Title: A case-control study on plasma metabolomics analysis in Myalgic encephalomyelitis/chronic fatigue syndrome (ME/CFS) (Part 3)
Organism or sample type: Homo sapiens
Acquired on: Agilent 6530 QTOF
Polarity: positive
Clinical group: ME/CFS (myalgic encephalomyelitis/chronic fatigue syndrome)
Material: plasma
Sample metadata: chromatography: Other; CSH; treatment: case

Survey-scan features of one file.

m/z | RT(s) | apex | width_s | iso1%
714.586 | 379 | 2.9e3 | 7 | -
880.434 | 379 | 2.3e3 | 5 | 55
566.553 | 379 | 4.8e3 | 5 | 47
551.926 | 379 | 4.2e3 | 38 | -
151.101 | 379 | 2.7e3 | 5 | -
594.580 | 379 | 2.7e3 | 10 | -
758.571 | 379 | 2.7e3 | 3 | -
816.637 | 380 | 7.0e3 | 7 | -
696.684 | 380 | 3.0e3 | 3 | -
686.567 | 380 | 2.8e3 | 7 | -
757.638 | 380 | 2.6e3 | 6 | -
368.422 | 380 | 2.3e3 | 14 | -
435.320 | 381 | 5.1e3 | 30 | 46
480.389 | 381 | 2.6e3 | 5 | -
822.476 | 381 | 2.5e3 | 7 | -
283.259 | 381 | 2.3e3 | 6 | -
652.584 | 381 | 6.2e3 | 6 | -
666.598 | 382 | 6.0e3 | 8 | 55
756.637 | 382 | 5.1e3 | 6 | -
228.107 | 382 | 4.7e3 | 9 | -
778.602 | 382 | 4.4e3 | 7 | -
256.820 | 382 | 2.4e3 | 5 | -
134.096 | 382 | 2.3e3 | 10 | -
194.118 | 382 | 8.7e3 | 78 | -
615.494 | 382 | 7.9e3 | 7 | 39
575.501 | 382 | 4.5e3 | 6 | 54
612.549 | 382 | 4.1e3 | 7 | -
242.222 | 383 | 4.8e3 | 3 | -
153.136 | 383 | 3.5e3 | 15 | -
700.569 | 383 | 3.1e3 | 9 | -
252.225 | 383 | 2.8e3 | 12 | -
300.147 | 384 | 5.0e3 | 3 | -
303.306 | 384 | 4.0e3 | 13 | -
786.626 | 384 | 3.3e3 | 6 | -
165.112 | 384 | 3.2e3 | 9 | -
199.175 | 384 | 2.8e3 | 7 | -
548.926 | 384 | 2.8e3 | 9 | -
350.249 | 384 | 2.6e3 | 3 | -
664.461 | 385 | 3.0e3 | 4 | -
464.376 | 385 | 2.9e3 | 6 | -
746.576 | 385 | 2.9e3 | 2 | -
411.185 | 385 | 2.2e3 | 20 | -
338.091 | 385 | 5.0e3 | 28 | -
151.092 | 385 | 2.9e3 | 3 | -
214.092 | 385 | 2.6e3 | 10 | -
639.564 | 385 | 2.5e3 | 5 | -
369.355 | 386 | 4.0e3 | 3 | -
258.099 | 386 | 3.3e3 | 4 | -
178.119 | 386 | 3.2e3 | 6 | -
796.635 | 386 | 2.9e3 | 6 | -
879.613 | 386 | 2.4e3 | 12 | -
642.541 | 386 | 5.6e3 | 6 | -
628.565 | 386 | 4.9e3 | 7 | -
300.285 | 386 | 4.5e3 | 6 | -
585.497 | 386 | 3.0e3 | 5 | -
832.693 | 386 | 2.3e3 | 9 | -
619.531 | 387 | 2.6e3 | 3 | -
898.514 | 387 | 2.2e3 | 4 | -
678.600 | 387 | 9.0e3 | 5 | 45
558.486 | 387 | 3.5e3 | 5 | -
808.666 | 387 | 3.2e3 | 5 | 46
826.676 | 387 | 2.9e3 | 5 | -
795.632 | 387 | 2.8e3 | 8 | -
381.292 | 387 | 2.7e3 | 8 | -
140.902 | 387 | 2.3e3 | 26 | -
692.617 | 388 | 7.8e3 | 6 | 47
831.687 | 388 | 4.3e3 | 7 | -
369.350 | 388 | 4.2e3 | 8 | -
838.627 | 388 | 2.3e3 | 6 | -
242.124 | 388 | 3.1e3 | 3 | -
776.648 | 388 | 2.2e3 | 3 | -
824.652 | 389 | 5.6e3 | 7 | -
782.641 | 389 | 2.7e3 | 5 | -
772.621 | 390 | 3.8e3 | 7 | -
837.623 | 390 | 2.6e3 | 6 | -
924.015 | 390 | 3.2e3 | 103 | -
766.590 | 390 | 2.6e3 | 7 | -
825.672 | 391 | 5.0e3 | 11 | 49
159.029 | 391 | 2.8e3 | 7 | -
786.612 | 391 | 2.4e3 | 12 | -
848.649 | 391 | 3.2e3 | 7 | -
802.659 | 392 | 3.2e3 | 8 | -
924.532 | 392 | 2.8e3 | 12 | -
199.173 | 392 | 2.6e3 | 11 | -
300.287 | 392 | 4.5e3 | 18 | -
258.097 | 392 | 2.8e3 | 3 | -
925.530 | 392 | 2.7e3 | 5 | -
533.901 | 392 | 2.5e3 | 5 | -
849.654 | 392 | 2.3e3 | 7 | -
821.651 | 393 | 3.8e3 | 13 | 78
436.335 | 393 | 2.4e3 | 4 | -
760.609 | 393 | 2.3e3 | 8 | -
802.641 | 393 | 2.8e3 | 8 | -
254.241 | 393 | 2.7e3 | 17 | -
748.623 | 394 | 4.8e3 | 8 | 52
440.216 | 394 | 4.7e3 | 27 | -
926.527 | 394 | 3.3e3 | 8 | -
464.382 | 394 | 2.9e3 | 8 | -
863.640 | 394 | 2.7e3 | 9 | 86
125.986 | 394 | 2.3e3 | 3 | -
258.099 | 395 | 3.6e3 | 11 | -
781.586 | 395 | 2.7e3 | 4 | -
300.149 | 395 | 5.6e3 | 13 | -
480.393 | 395 | 2.6e3 | 6 | -
152.046 | 395 | 2.5e3 | 2 | -
214.090 | 396 | 2.7e3 | 20 | -
780.559 | 397 | 5.6e3 | 4 | -
435.320 | 397 | 5.3e3 | 16 | -
300.144 | 397 | 6.3e3 | 21 | -
464.375 | 397 | 2.8e3 | 7 | -
254.821 | 397 | 2.4e3 | 12 | -
228.105 | 398 | 5.9e3 | 10 | -
766.554 | 398 | 4.1e3 | 4 | -
275.276 | 398 | 3.6e3 | 29 | -
250.987 | 398 | 2.9e3 | 4 | -
606.980 | 398 | 2.5e3 | 7 | -
850.667 | 398 | 9.4e3 | 11 | -
195.122 | 398 | 6.0e3 | 46 | -
679.430 | 398 | 5.9e3 | 6 | 40
426.200 | 398 | 5.7e3 | 28 | -
774.637 | 398 | 5.6e3 | 10 | -
283.262 | 398 | 3.7e3 | 15 | -
200.075 | 398 | 2.9e3 | 9 | -
256.819 | 398 | 2.4e3 | 4 | -
453.228 | 399 | 8.2e3 | 29 | 23
440.213 | 399 | 4.9e3 | 4 | -
199.176 | 399 | 2.8e3 | 5 | -
467.249 | 399 | 2.6e3 | 10 | -
766.573 | 399 | 2.8e3 | 4 | -
778.598 | 399 | 2.6e3 | 18 | -
136.065 | 400 | 3.7e3 | 5 | -
242.225 | 400 | 4.4e3 | 45 | -
269.249 | 400 | 2.9e3 | 5 | -
196.863 | 400 | 2.6e3 | 5 | -
544.921 | 400 | 2.4e3 | 11 | -
851.669 | 401 | 6.7e3 | 9 | -
352.108 | 401 | 3.2e3 | 12 | -
606.968 | 401 | 2.2e3 | 5 | -
178.122 | 401 | 4.0e3 | 2 | -
165.112 | 401 | 3.4e3 | 20 | -
252.229 | 401 | 3.0e3 | 6 | -
272.262 | 401 | 2.5e3 | 3 | -
1148.316 | 401 | 2.3e3 | 2 | 68
178.120 | 402 | 3.7e3 | 13 | -
825.658 | 402 | 7.5e3 | 8 | -
551.926 | 402 | 3.8e3 | 15 | -
938.547 | 403 | 8.8e3 | 4 | 53
480.395 | 403 | 2.9e3 | 23 | -
714.592 | 403 | 2.9e3 | 5 | -
350.251 | 403 | 2.6e3 | 6 | -
998.504 | 403 | 2.4e3 | 2 | -
770.646 | 403 | 2.4e3 | 7 | -
828.678 | 403 | 2.3e3 | 7 | -
592.944 | 403 | 2.3e3 | 13 | -
919.642 | 403 | 4.0e3 | 16 | 75
219.205 | 403 | 3.3e3 | 16 | -
951.582 | 403 | 3.0e3 | 12 | -
303.308 | 404 | 3.9e3 | 41 | -
230.142 | 404 | 3.3e3 | 4 | -
996.507 | 404 | 3.1e3 | 4 | -
1316.487 | 404 | 2.9e3 | 6 | -
205.189 | 404 | 4.4e3 | 19 | -
508.864 | 404 | 2.7e3 | 19 | -
972.730 | 404 | 2.5e3 | 5 | -
269.241 | 404 | 2.4e3 | 4 | -
893.626 | 405 | 7.7e3 | 10 | 61
826.667 | 405 | 4.3e3 | 14 | 69
559.949 | 405 | 4.1e3 | 33 | 47
166.101 | 405 | 3.4e3 | 9 | -
780.598 | 405 | 3.4e3 | 6 | -
275.274 | 405 | 3.2e3 | 5 | -
748.046 | 405 | 3.0e3 | 5 | -
533.905 | 405 | 2.8e3 | 15 | -
953.581 | 405 | 2.6e3 | 5 | -
812.645 | 405 | 2.2e3 | 3 | -
1315.495 | 405 | 3.5e3 | 7 | 74
338.095 | 405 | 2.5e3 | 4 | -
252.226 | 405 | 2.3e3 | 4 | -
300.146 | 406 | 6.1e3 | 5 | -
605.570 | 406 | 5.5e3 | 5 | 38
476.416 | 406 | 3.6e3 | 7 | -
206.088 | 406 | 3.1e3 | 5 | -
791.658 | 406 | 2.9e3 | 6 | -
531.473 | 406 | 3.3e3 | 4 | 51
150.027 | 406 | 2.5e3 | 5 | -
550.620 | 407 | 5.2e3 | 4 | -
553.458 | 407 | 3.3e3 | 6 | 54
419.347 | 407 | 3.1e3 | 4 | -
868.610 | 407 | 2.6e3 | 6 | 78
1011.537 | 407 | 2.6e3 | 7 | -
475.412 | 407 | 8.7e3 | 6 | -
275.279 | 407 | 3.6e3 | 4 | -
817.687 | 407 | 3.4e3 | 6 | -
413.266 | 408 | 4.4e3 | 39 | -
165.110 | 408 | 2.6e3 | 3 | -
925.571 | 408 | 2.5e3 | 5 | 65
176.137 | 408 | 2.4e3 | 8 | -
591.551 | 408 | 4.8e3 | 5 | -
867.611 | 408 | 4.3e3 | 7 | -
1289.472 | 408 | 2.8e3 | 6 | 103
195.219 | 408 | 2.3e3 | 10 | -
134.098 | 409 | 2.5e3 | 5 | -
269.252 | 409 | 2.4e3 | 4 | -
852.668 | 409 | 4.1e3 | 12 | -
258.103 | 409 | 3.1e3 | 2 | -
350.261 | 409 | 3.0e3 | 4 | -
912.534 | 410 | 5.5e3 | 8 | 53
138.126 | 410 | 3.9e3 | 9 | -
242.225 | 410 | 3.9e3 | 5 | -
206.091 | 410 | 3.3e3 | 9 | -
390.285 | 410 | 2.3e3 | 23 | -
275.274 | 410 | 4.5e3 | 3 | -
200.076 | 410 | 3.1e3 | 15 | -
162.119 | 410 | 2.5e3 | 9 | -
551.626 | 411 | 2.4e3 | 15 | -
759.222 | 411 | 5.9e3 | 4 | 76
153.137 | 411 | 3.7e3 | 23 | -
165.113 | 411 | 3.5e3 | 30 | -
238.211 | 411 | 2.6e3 | 6 | -
656.616 | 412 | 7.6e3 | 6 | 50
758.221 | 412 | 7.4e3 | 6 | -
939.552 | 412 | 3.5e3 | 12 | -
153.135 | 412 | 3.4e3 | 7 | -
242.123 | 412 | 3.3e3 | 10 | -
440.219 | 412 | 3.1e3 | 7 | -
642.598 | 412 | 2.8e3 | 6 | -
839.697 | 412 | 2.7e3 | 9 | 64
628.580 | 412 | 2.6e3 | 5 | -
853.679 | 412 | 2.4e3 | 10 | -
878.660 | 412 | 2.9e3 | 6 | -
586.539 | 413 | 6.7e3 | 5 | 48
551.503 | 413 | 4.3e3 | 6 | -
136.067 | 413 | 3.6e3 | 3 | -
628.589 | 413 | 2.7e3 | 7 | -
350.248 | 413 | 2.5e3 | 3 | -
256.819 | 413 | 2.3e3 | 10 | -
281.166 | 413 | 2.4e3 | 11 | -
877.659 | 414 | 5.0e3 | 7 | -
275.276 | 414 | 4.4e3 | 27 | -
852.682 | 414 | 3.3e3 | 6 | -
548.934 | 414 | 3.3e3 | 5 | -
258.096 | 414 | 3.0e3 | 3 | -
480.388 | 414 | 2.8e3 | 3 | -
230.140 | 415 | 3.8e3 | 15 | -
214.092 | 415 | 2.8e3 | 7 | -
166.101 | 415 | 2.5e3 | 6 | -
592.955 | 415 | 2.3e3 | 4 | -
577.518 | 416 | 7.9e3 | 6 | 50
668.618 | 416 | 7.2e3 | 5 | 44
617.511 | 416 | 7.0e3 | 6 | -
654.601 | 416 | 6.5e3 | 5 | 49
151.097 | 416 | 3.2e3 | 14 | -
696.148 | 416 | 2.6e3 | 12 | -
198.179 | 416 | 2.3e3 | 6 | -
826.679 | 416 | 2.2e3 | 7 | -
267.254 | 416 | 6.7e3 | 97 | -
352.246 | 416 | 3.1e3 | 23 | -
199.173 | 417 | 3.0e3 | 10 | -
269.250 | 418 | 3.0e3 | 5 | -
643.527 | 418 | 8.1e3 | 6 | -
816.694 | 418 | 3.9e3 | 8 | -
604.537 | 418 | 2.7e3 | 7 | -
250.989 | 418 | 2.4e3 | 13 | -
659.499 | 418 | 2.3e3 | 5 | -
596.594 | 419 | 8.3e3 | 7 | 39
603.534 | 419 | 4.0e3 | 7 | -
254.243 | 419 | 3.5e3 | 4 | -
666.585 | 420 | 5.6e3 | 7 | 35
789.681 | 420 | 4.0e3 | 8 | -
464.376 | 420 | 3.2e3 | 24 | -
832.664 | 420 | 6.7e3 | 6 | 48
694.632 | 420 | 5.8e3 | 6 | -
644.529 | 420 | 3.8e3 | 7 | -
206.094 | 420 | 3.6e3 | 3 | -
792.661 | 420 | 3.5e3 | 6 | -
239.151 | 420 | 3.2e3 | 17 | -
767.643 | 420 | 2.3e3 | 3 | -
806.647 | 421 | 7.5e3 | 6 | -
493.408 | 421 | 5.7e3 | 91 | 26
680.619 | 421 | 5.4e3 | 6 | -
790.671 | 421 | 2.7e3 | 3 | -
352.107 | 421 | 3.3e3 | 23 | -
258.100 | 421 | 3.2e3 | 6 | -
766.630 | 421 | 3.2e3 | 6 | -
238.209 | 421 | 3.1e3 | 18 | -
300.145 | 422 | 5.9e3 | 38 | -
594.580 | 422 | 5.4e3 | 5 | 44
200.073 | 422 | 3.8e3 | 4 | -
576.568 | 422 | 2.4e3 | 5 | -
807.650 | 423 | 4.0e3 | 6 | -
166.103 | 423 | 2.7e3 | 10 | -
228.105 | 423 | 4.6e3 | 42 | -
138.126 | 423 | 4.2e3 | 32 | -
205.187 | 423 | 3.7e3 | 4 | -
323.194 | 423 | 2.3e3 | 22 | -
254.822 | 423 | 2.2e3 | 5 | -
230.138 | 424 | 3.8e3 | 12 | -
592.947 | 424 | 2.7e3 | 5 | -
258.103 | 424 | 2.7e3 | 3 | -
209.236 | 425 | 2.3e3 | 2 | -
219.206 | 425 | 2.2e3 | 9 | -
646.612 | 425 | 7.2e3 | 7 | 55
480.391 | 425 | 3.6e3 | 9 | -
664.594 | 425 | 2.7e3 | 6 | -
778.595 | 426 | 2.6e3 | 17 | -
381.289 | 426 | 2.3e3 | 3 | -
865.653 | 426 | 6.0e3 | 7 | 53
620.595 | 426 | 5.1e3 | 7 | 42
907.640 | 426 | 2.9e3 | 8 | 47
824.663 | 426 | 2.7e3 | 4 | -
926.548 | 427 | 6.6e3 | 6 | 50
881.626 | 427 | 3.1e3 | 7 | -
413.266 | 427 | 3.9e3 | 27 | -
258.098 | 427 | 3.2e3 | 18 | -
752.566 | 428 | 3.7e3 | 32 | -
566.946 | 428 | 3.5e3 | 18 | -
748.039 | 428 | 3.0e3 | 38 | -
159.032 | 428 | 2.4e3 | 5 | -
493.404 | 429 | 4.6e3 | 6 | -
199.174 | 429 | 3.1e3 | 11 | -
823.665 | 429 | 5.2e3 | 7 | -
200.076 | 429 | 3.4e3 | 8 | -
254.241 | 429 | 3.0e3 | 20 | -
548.927 | 429 | 2.6e3 | 14 | -
533.907 | 429 | 2.6e3 | 25 | -
876.682 | 430 | 3.7e3 | 5 | -
153.137 | 430 | 3.8e3 | 16 | -
230.141 | 430 | 3.7e3 | 11 | -
350.301 | 430 | 2.5e3 | 4 | -
188.055 | 431 | 7.2e3 | 113 | -
250.987 | 431 | 3.4e3 | 21 | -
435.321 | 432 | 6.6e3 | 28 | -
562.950 | 432 | 6.1e3 | 44 | -
532.898 | 432 | 3.9e3 | 2 | -
206.093 | 432 | 3.6e3 | 5 | -
228.103 | 432 | 3.4e3 | 6 | -
140.903 | 432 | 2.5e3 | 30 | -
300.288 | 432 | 4.4e3 | 18 | -
480.395 | 432 | 3.0e3 | 10 | -
254.823 | 432 | 2.3e3 | 6 | -
205.187 | 433 | 2.4e3 | 6 | -
165.109 | 433 | 2.7e3 | 9 | -
695.717 | 433 | 2.7e3 | 2 | -
302.146 | 433 | 2.5e3 | 8 | -
166.099 | 434 | 2.7e3 | 7 | -
196.864 | 434 | 2.6e3 | 15 | -
198.862 | 435 | 3.1e3 | 9 | -
200.073 | 435 | 2.3e3 | 2 | -
593.596 | 435 | 5.3e3 | 5 | 47
238.212 | 435 | 3.0e3 | 4 | -
256.820 | 435 | 3.0e3 | 12 | -
694.717 | 436 | 4.1e3 | 5 | 65
464.375 | 436 | 3.6e3 | 24 | -
680.702 | 437 | 7.1e3 | 7 | 54
272.255 | 437 | 3.5e3 | 5 | -
592.954 | 437 | 2.4e3 | 13 | -
242.120 | 437 | 3.7e3 | 19 | -
196.863 | 437 | 3.2e3 | 5 | -
450.357 | 437 | 2.8e3 | 11 | -
236.167 | 438 | 6.1e3 | 56 | -
852.684 | 438 | 5.9e3 | 7 | 44
242.224 | 438 | 5.0e3 | 53 | -
532.898 | 439 | 3.2e3 | 6 | -
269.249 | 439 | 3.2e3 | 20 | -
352.107 | 439 | 2.9e3 | 24 | -
200.077 | 440 | 3.5e3 | 4 | -
381.288 | 440 | 2.4e3 | 7 | -
640.618 | 440 | 2.4e3 | 4 | -
166.103 | 440 | 2.3e3 | 5 | -
198.182 | 440 | 2.4e3 | 5 | -
411.180 | 440 | 2.4e3 | 7 | -
559.945 | 441 | 3.8e3 | 8 | -
165.116 | 441 | 2.8e3 | 3 | -
151.094 | 441 | 2.4e3 | 6 | -
821.669 | 441 | 2.7e3 | 3 | -
480.390 | 441 | 2.5e3 | 6 | -
162.120 | 441 | 2.3e3 | 4 | -
778.597 | 442 | 2.9e3 | 11 | -
752.564 | 442 | 2.8e3 | 3 | -
548.920 | 442 | 2.4e3 | 5 | -
820.663 | 443 | 4.6e3 | 5 | -
165.112 | 443 | 4.5e3 | 6 | -
608.593 | 443 | 3.7e3 | 6 | 49
533.911 | 443 | 2.6e3 | 7 | -
214.090 | 443 | 2.6e3 | 4 | -
854.698 | 443 | 4.8e3 | 8 | -
303.307 | 444 | 3.6e3 | 43 | -
381.283 | 444 | 2.8e3 | 8 | -
250.990 | 444 | 2.5e3 | 4 | -
205.187 | 444 | 2.5e3 | 4 | -
841.710 | 444 | 2.3e3 | 5 | -
206.089 | 445 | 3.7e3 | 11 | -
199.173 | 445 | 3.3e3 | 14 | -
256.821 | 445 | 2.7e3 | 15 | -
258.103 | 445 | 2.5e3 | 6 | -
196.866 | 445 | 2.4e3 | 6 | -
818.702 | 445 | 4.8e3 | 6 | -
302.148 | 445 | 3.5e3 | 6 | -
352.252 | 445 | 3.1e3 | 6 | -
832.242 | 446 | 5.5e3 | 5 | 74
